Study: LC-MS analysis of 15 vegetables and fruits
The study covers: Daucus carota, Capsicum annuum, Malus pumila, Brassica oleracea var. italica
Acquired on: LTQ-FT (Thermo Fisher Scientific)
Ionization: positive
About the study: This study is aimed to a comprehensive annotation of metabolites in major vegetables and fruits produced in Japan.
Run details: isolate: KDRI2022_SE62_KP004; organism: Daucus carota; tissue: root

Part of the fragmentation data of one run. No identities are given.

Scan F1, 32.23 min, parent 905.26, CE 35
287.02 : 100%

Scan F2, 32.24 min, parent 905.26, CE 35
287.05 : 100%
288.04 : 14%

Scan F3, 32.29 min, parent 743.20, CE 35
287.03 : 100%

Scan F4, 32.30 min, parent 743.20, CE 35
287.04 : 100%
288.04 : 13%

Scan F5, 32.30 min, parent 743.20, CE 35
286.99 : 100%
288.03 : 86%
289.06 : 10%

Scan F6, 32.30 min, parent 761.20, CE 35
467.17 : 100%
287.07 : 9%
449.12 : 8%

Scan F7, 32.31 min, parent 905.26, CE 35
287.01 : 100%
288.11 : 13%

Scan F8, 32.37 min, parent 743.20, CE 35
287.02 : 100%

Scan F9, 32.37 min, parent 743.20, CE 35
287.04 : 100%
288.02 : 13%

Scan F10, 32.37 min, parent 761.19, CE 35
467.13 : 100%
287.04 : 9%
449.13 : 8%

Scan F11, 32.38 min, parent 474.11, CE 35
194.93 : 100%
327.13 : 63%
281.97 : 37%
456.13 : 17%
345.19 : 15%
240.02 : 9%

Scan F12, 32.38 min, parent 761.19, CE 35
467.09 : 100%
468.14 : 20%
287.09 : 8%
449.19 : 6%

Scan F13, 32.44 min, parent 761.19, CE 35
467.15 : 100%
287.08 : 9%
449.21 : 7%

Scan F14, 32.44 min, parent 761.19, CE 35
467.14 : 100%
468.12 : 19%
287.10 : 8%
449.18 : 6%

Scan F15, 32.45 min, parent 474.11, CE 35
194.91 : 100%
327.11 : 85%
281.97 : 35%
456.12 : 22%
345.16 : 21%
239.99 : 10%

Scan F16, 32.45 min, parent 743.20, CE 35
287.04 : 100%
288.07 : 78%
289.14 : 9%

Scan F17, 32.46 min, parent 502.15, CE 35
308.04 : 100%
178.94 : 33%
161.85 : 8%
372.97 : 8%

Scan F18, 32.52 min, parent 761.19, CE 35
467.13 : 100%
468.14 : 23%
287.07 : 9%
449.13 : 6%

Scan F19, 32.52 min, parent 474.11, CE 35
327.11 : 100%
195.00 : 52%
345.15 : 27%
456.16 : 19%
282.03 : 16%
240.09 : 5%

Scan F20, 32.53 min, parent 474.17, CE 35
327.10 : 100%
194.96 : 41%
345.08 : 25%
456.10 : 22%
281.97 : 16%
240.07 : 5%

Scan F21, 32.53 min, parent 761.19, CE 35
468.14 : 100%
467.16 : 52%
469.13 : 28%
287.02 : 8%
450.16 : 7%
288.05 : 6%

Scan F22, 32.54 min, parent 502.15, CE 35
308.12 : 100%
179.00 : 38%
161.87 : 9%
373.02 : 8%

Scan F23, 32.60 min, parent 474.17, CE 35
327.10 : 100%
345.20 : 23%
194.96 : 20%
456.10 : 17%
282.00 : 7%

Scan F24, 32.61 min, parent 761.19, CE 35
468.12 : 100%
467.13 : 53%
469.13 : 21%
287.04 : 8%
450.17 : 7%
288.06 : 5%

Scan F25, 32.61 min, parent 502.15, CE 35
308.06 : 100%
178.96 : 32%
373.02 : 10%
161.89 : 7%

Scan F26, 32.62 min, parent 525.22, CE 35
507.16 : 100%
345.17 : 78%
363.34 : 30%
452.07 : 15%
326.91 : 12%
502.90 : 10%
451.35 : 9%
399.18 : 8%
429.39 : 8%
460.16 : 7%
409.31 : 7%
367.28 : 6%
163.07 : 5%
438.11 : 4%

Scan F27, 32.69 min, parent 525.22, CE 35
507.07 : 100%
345.08 : 43%
327.03 : 28%
363.11 : 22%
495.96 : 15%
459.10 : 8%
491.85 : 7%
471.20 : 6%
309.32 : 6%
460.40 : 6%
485.43 : 5%

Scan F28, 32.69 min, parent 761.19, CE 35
468.13 : 100%
467.17 : 53%
469.13 : 30%
287.08 : 8%
288.09 : 6%
450.15 : 6%

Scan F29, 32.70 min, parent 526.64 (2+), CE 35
714.38 : 100%
876.17 : 79%
177.06 : 73%
508.10 : 52%
756.36 : 35%
713.77 : 32%
461.00 : 30%
364.20 : 24%
781.35 : 22%
508.99 : 21%
365.24 : 16%
339.11 : 16%
582.01 : 16%
346.30 : 15%
362.52 : 13%
477.38 : 13%
566.66 : 13%
481.22 : 12%

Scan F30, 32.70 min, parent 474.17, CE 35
327.14 : 100%
195.01 : 34%
345.08 : 23%
456.10 : 22%
282.03 : 11%

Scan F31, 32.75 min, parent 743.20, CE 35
287.02 : 100%
581.18 : 7%

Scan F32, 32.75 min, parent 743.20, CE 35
287.06 : 100%
288.06 : 12%
581.12 : 7%

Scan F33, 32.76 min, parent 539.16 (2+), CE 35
739.02 : 100%
176.94 : 65%
901.00 : 58%
593.08 : 32%
945.07 : 15%
445.01 : 15%
722.16 : 13%
339.05 : 13%
884.04 : 10%
299.04 : 10%
321.12 : 9%
755.19 : 7%
473.15 : 7%
428.19 : 5%

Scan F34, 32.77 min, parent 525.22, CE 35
507.17 : 100%
345.20 : 59%
444.95 : 40%
309.00 : 34%
327.15 : 29%
491.99 : 28%
458.65 : 21%
516.38 : 18%
363.01 : 18%
147.46 : 17%
497.29 : 15%
429.18 : 15%
149.14 : 14%
489.18 : 13%
428.20 : 12%
164.91 : 12%
244.03 : 11%
310.17 : 10%

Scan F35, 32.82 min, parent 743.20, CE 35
287.03 : 100%
581.20 : 4%

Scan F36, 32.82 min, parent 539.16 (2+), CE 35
738.98 : 100%
901.07 : 67%
176.95 : 67%
592.94 : 22%
945.02 : 18%
339.03 : 18%
444.98 : 15%
299.09 : 13%
722.14 : 11%
884.22 : 11%
473.04 : 10%
754.99 : 9%
428.07 : 8%
931.31 : 7%
321.08 : 7%
900.46 : 5%
769.07 : 5%

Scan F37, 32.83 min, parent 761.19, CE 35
467.12 : 100%
287.11 : 9%
449.15 : 7%

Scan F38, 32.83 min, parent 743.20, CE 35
287.05 : 100%
288.06 : 13%

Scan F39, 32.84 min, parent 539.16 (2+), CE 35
738.98 : 100%
176.95 : 82%
901.00 : 67%
593.01 : 24%
739.99 : 23%
902.06 : 20%
339.03 : 19%
944.94 : 17%
444.98 : 15%
473.19 : 14%
299.03 : 14%
722.10 : 12%
884.23 : 11%
755.02 : 10%
428.14 : 8%
321.02 : 6%
946.09 : 6%
607.08 : 5%

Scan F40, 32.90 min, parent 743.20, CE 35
287.03 : 100%

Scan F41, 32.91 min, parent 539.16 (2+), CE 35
739.03 : 100%
900.96 : 77%
176.94 : 69%
592.99 : 29%
339.05 : 24%
944.86 : 17%
722.24 : 17%
299.08 : 14%
884.24 : 13%
445.14 : 12%
473.13 : 11%
755.13 : 11%
428.14 : 11%
321.04 : 8%
931.14 : 6%
769.19 : 5%
195.06 : 4%
607.03 : 4%

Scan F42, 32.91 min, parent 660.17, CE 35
263.97 : 100%
531.13 : 59%
585.17 : 49%
393.09 : 40%
468.14 : 27%
338.94 : 14%
235.91 : 11%
642.14 : 9%
321.03 : 8%
207.02 : 7%
513.15 : 7%
428.06 : 6%
297.05 : 5%
274.09 : 5%

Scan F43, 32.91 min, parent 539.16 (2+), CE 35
739.00 : 100%
176.90 : 79%
900.99 : 63%
740.10 : 27%
593.02 : 25%
902.05 : 20%
339.01 : 15%
444.89 : 14%
722.12 : 13%
945.05 : 13%
755.14 : 11%
884.12 : 11%
299.02 : 10%
473.05 : 10%
428.07 : 7%
321.09 : 7%
594.12 : 6%
931.18 : 6%

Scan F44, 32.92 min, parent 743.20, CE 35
287.07 : 100%
288.05 : 13%

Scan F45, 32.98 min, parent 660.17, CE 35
263.96 : 100%
531.11 : 56%
585.20 : 50%
393.11 : 36%
468.13 : 22%
338.95 : 11%
236.01 : 9%
206.89 : 7%
642.11 : 7%
513.13 : 6%
347.10 : 6%
297.06 : 5%
428.11 : 5%
404.97 : 5%

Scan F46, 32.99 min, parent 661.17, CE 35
263.99 : 100%
531.04 : 63%
585.16 : 44%
393.02 : 33%
468.10 : 24%
265.05 : 22%
586.16 : 21%
532.07 : 20%
338.95 : 14%
394.05 : 11%
207.03 : 9%
642.16 : 9%
643.14 : 8%
235.92 : 7%
469.08 : 7%
513.17 : 6%
297.03 : 5%
428.06 : 4%

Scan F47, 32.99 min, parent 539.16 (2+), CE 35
739.05 : 100%
176.93 : 77%
901.01 : 69%
593.04 : 23%
740.14 : 20%
339.05 : 19%
902.11 : 18%
445.02 : 15%
944.98 : 14%
722.09 : 13%
473.28 : 12%
755.08 : 11%
299.17 : 10%
884.18 : 10%
321.11 : 8%
428.11 : 7%
946.06 : 7%
769.05 : 5%

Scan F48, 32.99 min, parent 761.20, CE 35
467.13 : 100%
287.06 : 11%
449.13 : 8%

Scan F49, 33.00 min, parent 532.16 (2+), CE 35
176.99 : 100%
724.87 : 93%
886.95 : 56%
593.03 : 22%
515.36 : 16%
455.14 : 12%
755.16 : 11%
457.48 : 10%
370.06 : 10%
385.86 : 9%
431.22 : 8%
514.37 : 8%
326.11 : 8%
393.28 : 7%
301.93 : 7%
347.31 : 6%
307.93 : 6%
421.45 : 6%

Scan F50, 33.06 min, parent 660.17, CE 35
264.06 : 100%
585.19 : 60%
531.05 : 60%
392.99 : 35%
468.11 : 23%
339.11 : 14%
206.91 : 8%
642.11 : 7%
236.02 : 7%
297.05 : 6%
513.16 : 6%
428.15 : 5%
404.98 : 5%
347.06 : 4%
207.95 : 4%

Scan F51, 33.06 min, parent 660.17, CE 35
264.03 : 100%
531.07 : 58%
585.19 : 42%
393.06 : 31%
468.09 : 22%
586.25 : 18%
532.14 : 16%
265.11 : 15%
339.01 : 11%
235.99 : 10%
394.15 : 9%
206.99 : 8%
643.17 : 7%
642.14 : 7%
469.17 : 6%
513.14 : 5%
297.15 : 5%
428.05 : 4%

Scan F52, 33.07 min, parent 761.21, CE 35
467.09 : 100%
286.99 : 10%
449.10 : 8%

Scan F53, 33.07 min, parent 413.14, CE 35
281.04 : 100%

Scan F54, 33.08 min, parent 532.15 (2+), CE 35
725.10 : 100%
887.02 : 78%
177.00 : 43%
931.05 : 14%
592.96 : 14%
195.02 : 10%
466.17 : 9%
321.17 : 9%
494.00 : 8%
755.33 : 8%
818.43 : 8%
282.16 : 7%
385.55 : 7%
640.56 : 6%
514.48 : 6%
338.99 : 5%

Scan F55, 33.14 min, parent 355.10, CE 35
162.94 : 100%

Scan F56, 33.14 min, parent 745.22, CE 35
287.05 : 100%
288.04 : 85%
289.09 : 9%

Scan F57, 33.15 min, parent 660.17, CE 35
263.98 : 100%
531.05 : 58%
585.17 : 38%
532.07 : 29%
586.18 : 28%
265.06 : 27%
393.05 : 27%
468.09 : 24%
394.04 : 14%
339.00 : 13%
469.15 : 10%
235.97 : 9%
207.04 : 8%
643.13 : 8%
428.05 : 7%
207.92 : 6%
642.12 : 6%
513.12 : 5%

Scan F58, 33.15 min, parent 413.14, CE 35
281.05 : 100%

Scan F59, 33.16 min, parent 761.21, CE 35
467.21 : 100%
287.04 : 11%
449.18 : 9%

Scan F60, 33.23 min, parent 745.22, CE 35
287.01 : 100%
288.04 : 78%
289.16 : 19%
451.09 : 11%
583.15 : 10%
414.95 : 5%
613.15 : 4%

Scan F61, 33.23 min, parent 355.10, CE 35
162.88 : 100%

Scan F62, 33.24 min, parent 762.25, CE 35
467.15 : 100%
745.00 : 79%
583.14 : 38%
451.15 : 33%
289.07 : 30%
468.16 : 25%
613.06 : 22%
450.54 : 12%
744.37 : 12%
743.20 : 12%
415.07 : 11%
287.07 : 11%
433.07 : 10%
564.88 : 9%
449.19 : 8%
457.17 : 7%
445.06 : 6%
469.22 : 5%

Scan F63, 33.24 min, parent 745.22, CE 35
287.06 : 100%
288.04 : 74%
289.06 : 68%
450.97 : 22%
583.06 : 13%
613.05 : 8%
415.14 : 5%
433.13 : 5%
301.12 : 4%
727.05 : 4%

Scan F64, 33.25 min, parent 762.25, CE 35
744.92 : 100%
468.11 : 63%
582.91 : 48%
467.13 : 36%
451.03 : 36%
612.98 : 29%
289.17 : 26%
745.99 : 21%
469.19 : 19%
564.93 : 13%
414.87 : 13%
433.13 : 13%
288.53 : 9%
584.02 : 8%
474.93 : 8%
547.08 : 7%
286.99 : 7%
450.31 : 7%

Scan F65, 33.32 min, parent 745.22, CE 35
287.07 : 100%
288.06 : 82%
289.08 : 29%
451.04 : 21%
583.13 : 13%
613.03 : 9%
415.05 : 8%
433.18 : 7%
582.52 : 6%

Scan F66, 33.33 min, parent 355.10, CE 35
162.93 : 100%

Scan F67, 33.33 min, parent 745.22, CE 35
287.04 : 100%
288.05 : 73%
289.10 : 65%
451.04 : 24%
583.01 : 18%
613.09 : 11%
433.10 : 9%
415.01 : 7%
456.97 : 5%
295.14 : 4%
595.18 : 4%

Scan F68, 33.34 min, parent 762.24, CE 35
744.96 : 100%
467.16 : 64%
582.95 : 48%
451.13 : 40%
613.00 : 30%
289.11 : 29%
468.13 : 13%
433.08 : 11%
743.15 : 11%
415.05 : 11%
457.10 : 9%
564.94 : 9%
450.44 : 8%
529.01 : 8%
355.07 : 6%
475.08 : 6%
294.87 : 5%
287.06 : 5%

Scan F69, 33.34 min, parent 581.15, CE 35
287.03 : 100%

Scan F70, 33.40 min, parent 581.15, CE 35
287.02 : 100%

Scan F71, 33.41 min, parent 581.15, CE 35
287.07 : 100%
288.08 : 15%

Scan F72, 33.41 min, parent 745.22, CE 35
287.02 : 100%
288.05 : 74%
289.07 : 61%
451.07 : 27%
583.14 : 16%
612.98 : 9%
433.14 : 7%
415.06 : 6%
727.20 : 5%
582.50 : 5%
301.09 : 5%
475.04 : 5%
290.08 : 5%
463.08 : 5%
606.98 : 5%

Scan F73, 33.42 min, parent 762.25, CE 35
744.93 : 100%
450.94 : 54%
467.12 : 48%
582.94 : 47%
289.02 : 30%
612.92 : 28%
468.12 : 16%
743.18 : 15%
433.10 : 13%
414.97 : 12%
565.11 : 9%
469.17 : 8%
287.14 : 7%
529.19 : 7%
546.98 : 6%
355.15 : 6%
397.19 : 6%
444.94 : 6%

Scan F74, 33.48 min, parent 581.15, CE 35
287.02 : 100%
